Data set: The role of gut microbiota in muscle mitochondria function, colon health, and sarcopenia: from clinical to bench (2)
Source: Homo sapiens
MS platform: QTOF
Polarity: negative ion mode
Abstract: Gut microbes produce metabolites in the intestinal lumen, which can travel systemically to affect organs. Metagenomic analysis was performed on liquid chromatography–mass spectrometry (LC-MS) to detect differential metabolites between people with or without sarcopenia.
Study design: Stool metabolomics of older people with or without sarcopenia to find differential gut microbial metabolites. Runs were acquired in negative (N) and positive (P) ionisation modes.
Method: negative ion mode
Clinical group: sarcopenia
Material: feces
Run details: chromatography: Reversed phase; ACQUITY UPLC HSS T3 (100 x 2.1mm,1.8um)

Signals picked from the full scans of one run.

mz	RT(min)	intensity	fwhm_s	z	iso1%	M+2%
874.683	8.35	1.9e4	2	1	36	8
389.269	8.35	1.7e4	4	1	20	-
472.312	8.35	3.3e3	3	1	42	30
538.351	8.35	2.3e3	3	1	35	-
550.328	8.36	2.0e3	3	1	46	-
521.313	8.36	1.8e3	4	1	40	-
315.253	8.37	2.0e3	3	-	-	-
160.842	8.38	2.0e3	51	-	-	-
197.808	8.39	4.2e3	61	-	-	-
195.811	8.39	4.0e3	51	-	-	-
199.804	8.40	2.1e3	62	-	-	-
217.003	8.43	1.8e3	44	-	-	-
243.196	8.44	2.3e3	17	-	-	-
485.302	8.48	3.3e3	3	1	27	32
449.326	8.49	7.6e3	3	1	21	-
512.321	8.49	2.9e3	4	1	34	-
515.303	8.52	2.9e3	5	-	-	-
533.383	8.55	6.5e3	3	1	27	7
536.357	8.55	2.4e3	3	1	30	-
509.339	8.56	3.3e3	3	1	28	29
118.920	8.56	3.0e3	118	-	-	-
509.123	8.60	4.5e3	3	1	31	-
572.118	8.60	3.0e3	3	1	25	-
415.280	8.63	2.0e4	3	1	16	3
515.205	8.63	2.1e3	4	1	35	-
295.227	8.66	3.6e3	3	1	16	-
452.278	8.68	6.2e4	3	1	15	2
552.201	8.68	3.4e3	4	1	35	13
905.561	8.68	3.0e3	3	1	48	-
243.899	8.73	2.2e3	41	-	-	-
554.344	8.77	3.7e3	4	1	26	-
448.282	8.77	3.3e3	3	1	24	-
557.319	8.78	2.8e3	4	1	26	-
271.227	8.78	9.6e3	3	1	15	-
537.324	8.82	7.9e3	6	1	31	8
455.247	8.85	1.1e5	6	1	18	4
295.227	8.89	5.2e3	3	1	18	-
684.430	8.91	1.9e3	3	1	32	-
509.122	8.92	2.4e3	3	1	33	-
681.456	8.92	1.9e3	3	1	40	-
478.292	8.98	2.4e3	4	1	24	-
436.282	9.03	2.1e3	4	1	27	-
269.211	9.07	1.9e3	4	1	23	-
429.296	9.10	1.7e4	5	1	17	3
529.220	9.10	2.6e3	6	1	39	-
297.243	9.25	1.1e4	4	1	18	-
375.290	9.27	2.0e4	3	1	22	2
751.585	9.27	2.2e3	2	1	51	-
328.249	9.29	4.0e3	3	1	21	-
391.244	9.29	1.9e3	4	-	-	-
285.242	9.32	2.3e3	3	1	17	-
223.170	9.36	1.8e3	3	-	-	-
297.243	9.50	1.9e3	4	-	-	-
205.159	9.59	2.1e3	3	-	-	-
249.186	9.62	2.0e3	3	-	-	-
295.227	9.64	1.2e4	3	1	15	3
537.323	9.65	2.7e3	9	1	32	-
342.264	9.74	2.9e3	4	1	18	-
475.215	9.75	4.6e4	3	1	27	5
751.586	9.75	2.6e4	3	1	39	8
375.290	9.75	1.7e4	5	1	20	2
411.266	9.75	6.1e3	4	1	23	28
405.260	9.75	4.5e3	3	1	16	-
442.189	9.75	4.0e3	3	1	28	-
435.310	9.75	3.6e3	6	1	27	-
295.264	9.80	2.0e3	3	-	-	-
161.914	9.84	4.0e3	5	-	-	-
299.259	9.85	1.7e5	5	1	13	1
116.929	9.85	8.3e4	90	-	-	-
399.184	9.85	7.9e4	2	1	20	4
335.235	9.85	3.8e4	4	1	14	24
99.926	9.85	2.1e4	6	1	9	3
115.921	9.85	6.0e3	5	-	-	-
621.505	9.85	2.1e3	4	1	36	-
134.895	9.86	1.6e5	5	-	-	-
136.892	9.86	4.1e4	5	1	7	2
135.895	9.86	1.1e4	5	-	-	-
117.929	9.86	6.4e3	109	-	-	-
132.900	9.86	4.0e3	6	-	-	-
114.934	9.86	2.4e3	107	-	-	-
384.236	9.86	2.1e3	6	1	26	-
61.989	9.93	1.1e4	4	-	-	-
358.251	9.93	8.6e3	3	1	22	28
382.295	9.93	6.5e3	3	1	21	-
373.274	9.93	4.7e3	3	1	22	-
385.269	9.93	3.8e3	3	1	23	-
213.186	9.99	3.3e3	3	1	14	-
297.243	10.09	5.3e4	4	1	13	-
333.219	10.10	3.8e3	4	1	21	33
153.868	10.10	1.8e3	6	-	-	-
271.227	10.16	2.5e3	3	1	18	-
134.895	10.40	1.1e5	4	-	-	-
136.892	10.40	2.8e4	4	-	-	-
389.245	10.40	1.8e4	4	1	16	23
413.290	10.40	1.0e4	4	1	19	3
135.895	10.40	7.7e3	5	-	-	-
277.217	10.50	1.6e4	5	1	15	2
134.895	10.55	1.6e5	6	-	-	-
136.892	10.55	4.1e4	5	-	-	-
135.895	10.55	1.1e4	6	-	-	-
132.900	10.55	4.4e3	6	-	-	-
137.892	10.55	3.3e3	6	-	-	-
389.245	10.55	9.9e3	4	1	18	27
413.289	10.55	3.1e3	4	1	20	-
283.263	10.60	5.1e3	7	1	18	-
61.989	10.66	3.4e3	5	-	-	-
489.295	10.96	1.9e3	6	1	30	-
455.311	10.99	2.3e3	3	1	24	-
134.895	11.00	1.2e5	3	-	-	-
136.891	11.00	3.0e4	3	1	8	2
115.921	11.00	9.8e3	16	-	-	-
135.895	11.00	7.5e3	4	-	-	-
161.914	11.00	7.2e3	14	-	-	-
132.900	11.00	3.2e3	4	-	-	-
234.819	11.00	2.2e3	9	1	18	30
526.225	11.03	9.3e3	2	1	33	7
159.939	11.04	5.4e3	8	-	-	-
426.300	11.04	4.5e3	3	1	23	-
118.927	11.04	2.5e3	7	-	-	-
379.158	11.04	2.0e5	3	1	21	3
429.190	11.04	9.0e3	3	1	25	6
329.248	11.04	7.1e3	2	1	22	-
377.162	11.04	4.5e3	3	1	17	-
529.118	11.04	2.1e3	4	1	38	12
311.168	11.04	1.9e3	3	-	-	-
116.929	11.05	1.2e5	7	-	-	-
117.929	11.05	9.1e3	7	-	-	-
392.316	11.05	6.0e3	2	1	20	-
481.298	11.05	5.4e3	7	1	26	7
492.240	11.05	5.3e3	4	1	36	8
158.939	11.06	6.3e4	8	-	-	-
99.926	11.06	2.7e4	8	1	9	3
455.209	11.06	5.0e3	3	1	35	-
391.260	11.06	5.0e3	3	1	26	32
114.949	11.06	4.8e3	8	-	-	-
114.934	11.06	3.9e3	7	-	-	-
279.232	11.10	1.0e4	3	1	18	-
217.854	11.10	2.6e3	7	-	-	-
199.850	11.10	2.4e3	5	-	-	-
216.853	11.11	1.3e4	7	-	-	-
479.081	11.11	3.8e3	3	1	36	11
258.864	11.12	2.4e3	5	1	29	-
115.921	11.14	1.0e4	15	-	-	-
234.819	11.14	2.2e3	8	1	25	32
161.914	11.15	6.5e3	14	-	-	-
982.987	11.19	1.9e3	37	-	-	-
495.359	11.37	6.8e3	4	1	29	30
559.307	11.37	4.7e3	4	1	41	10
491.311	11.55	2.1e3	8	1	31	-
134.894	11.56	4.8e4	7	1	8	28
457.326	11.60	2.0e3	7	-	-	-
1034.990	11.65	7.5e4	326	-	-	-
158.939	11.69	2.4e4	13	-	-	-
494.256	11.69	3.5e3	3	1	34	-
114.949	11.69	2.2e3	13	-	-	-
394.331	11.71	2.5e3	3	1	27	-
216.853	11.71	2.1e3	4	-	-	-
381.173	11.72	8.3e4	4	1	21	3
281.248	11.72	1.6e4	3	1	15	-
99.926	11.72	1.2e4	12	1	11	-
117.929	11.72	5.2e3	6	-	-	-
114.934	11.72	2.0e3	6	-	-	-
379.178	11.72	1.9e3	4	1	21	-
116.928	11.73	6.1e4	5	-	-	-
362.939	11.73	5.1e3	176	-	-	-
159.939	11.73	2.4e3	13	-	-	-
161.914	11.78	2.1e3	10	-	-	-
378.917	11.81	2.3e3	143	-	-	-
381.173	11.83	4.1e4	3	1	22	4
1035.990	11.88	6.6e3	314	-	-	-
1033.988	11.92	4.1e5	407	-	-	-
112.986	11.94	1.2e5	177	-	-	-
68.996	11.97	8.7e3	186	-	-	-
384.934	11.97	2.2e3	167	-	-	-
248.960	11.99	8.3e3	165	-	-	-
154.973	12.00	6.5e3	189	-	-	-
498.914	12.03	2.6e3	206	-	-	-
116.929	12.07	1.0e5	2	-	-	-
158.939	12.07	1.9e4	3	1	12	3
99.926	12.07	1.4e4	2	1	10	-
117.929	12.07	7.6e3	3	-	-	-
114.934	12.07	2.8e3	3	-	-	-
146.966	12.07	2.7e3	2	-	-	-
118.927	12.07	1.9e3	2	-	-	-
143.991	12.08	3.3e3	2	-	-	-
61.989	12.08	3.1e3	2	-	-	-
194.989	12.09	2.2e3	3	-	-	-
141.017	12.10	1.2e5	2	1	3	-
417.321	12.10	3.3e4	5	1	16	3
59.015	12.10	1.7e4	2	-	-	-
305.022	12.10	1.4e4	2	1	7	-
387.025	12.10	1.2e4	2	-	-	-
363.251	12.10	8.9e3	3	1	17	-
223.020	12.10	7.0e3	2	-	-	-
469.028	12.10	5.5e3	2	-	-	-
445.253	12.10	3.0e3	2	1	21	-
551.030	12.10	2.8e3	2	-	-	-
281.248	12.11	1.6e4	4	1	15	-
279.233	12.11	2.4e3	4	1	20	-
118.919	12.12	3.6e4	2	-	-	-
